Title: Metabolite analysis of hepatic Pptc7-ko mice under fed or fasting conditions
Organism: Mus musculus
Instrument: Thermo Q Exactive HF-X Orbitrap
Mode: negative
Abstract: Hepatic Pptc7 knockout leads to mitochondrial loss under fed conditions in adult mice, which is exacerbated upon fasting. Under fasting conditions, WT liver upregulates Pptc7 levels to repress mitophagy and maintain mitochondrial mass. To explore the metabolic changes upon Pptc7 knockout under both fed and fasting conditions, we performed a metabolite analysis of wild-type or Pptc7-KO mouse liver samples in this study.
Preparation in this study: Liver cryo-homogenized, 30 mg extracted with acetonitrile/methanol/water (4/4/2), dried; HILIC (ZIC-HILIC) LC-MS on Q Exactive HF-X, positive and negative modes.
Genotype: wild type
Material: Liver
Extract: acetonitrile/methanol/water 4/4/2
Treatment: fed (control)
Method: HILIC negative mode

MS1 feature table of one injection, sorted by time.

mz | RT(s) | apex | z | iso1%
140.985 | 957 | 1.3e6 | - | -
76.969 | 958 | 1.4e6 | - | -
136.990 | 959 | 2.9e6 | - | -
95.979 | 959 | 1.6e6 | - | -
115.039 | 960 | 6.0e5 | - | -
91.029 | 962 | 1.2e6 | - | -
154.967 | 962 | 8.4e5 | - | -
140.985 | 962 | 1.5e6 | - | -
172.916 | 962 | 9.2e5 | - | -
210.931 | 964 | 5.1e6 | - | -
136.990 | 965 | 3.0e6 | - | -
120.037 | 965 | 1.3e6 | - | -
136.935 | 966 | 7.4e5 | - | -
448.846 | 967 | 4.5e6 | - | -
84.950 | 967 | 1.6e6 | - | -
235.921 | 967 | 1.5e6 | - | -
547.863 | 967 | 1.2e6 | - | -
91.029 | 967 | 1.1e6 | - | -
155.035 | 967 | 1.0e6 | - | -
173.000 | 967 | 8.8e5 | - | -
124.006 | 969 | 7.9e5 | - | -
140.985 | 969 | 1.5e6 | - | -
76.969 | 973 | 1.3e6 | - | -
236.918 | 974 | 6.4e5 | - | -
172.997 | 974 | 6.4e5 | - | -
91.029 | 975 | 1.2e6 | - | -
133.013 | 977 | 1.0e6 | - | -
91.029 | 981 | 1.2e6 | - | -
136.935 | 981 | 7.2e5 | - | -
155.038 | 982 | 8.3e5 | - | -
140.985 | 982 | 1.4e6 | - | -
76.969 | 982 | 1.3e6 | - | -
154.966 | 982 | 9.8e5 | - | -
172.917 | 982 | 8.7e5 | - | -
95.979 | 983 | 1.7e6 | - | -
450.843 | 984 | 1.2e6 | - | -
311.956 | 984 | 6.0e5 | - | -
366.886 | 986 | 1.0e6 | - | -
172.998 | 986 | 8.9e5 | - | -
140.985 | 987 | 1.5e6 | - | -
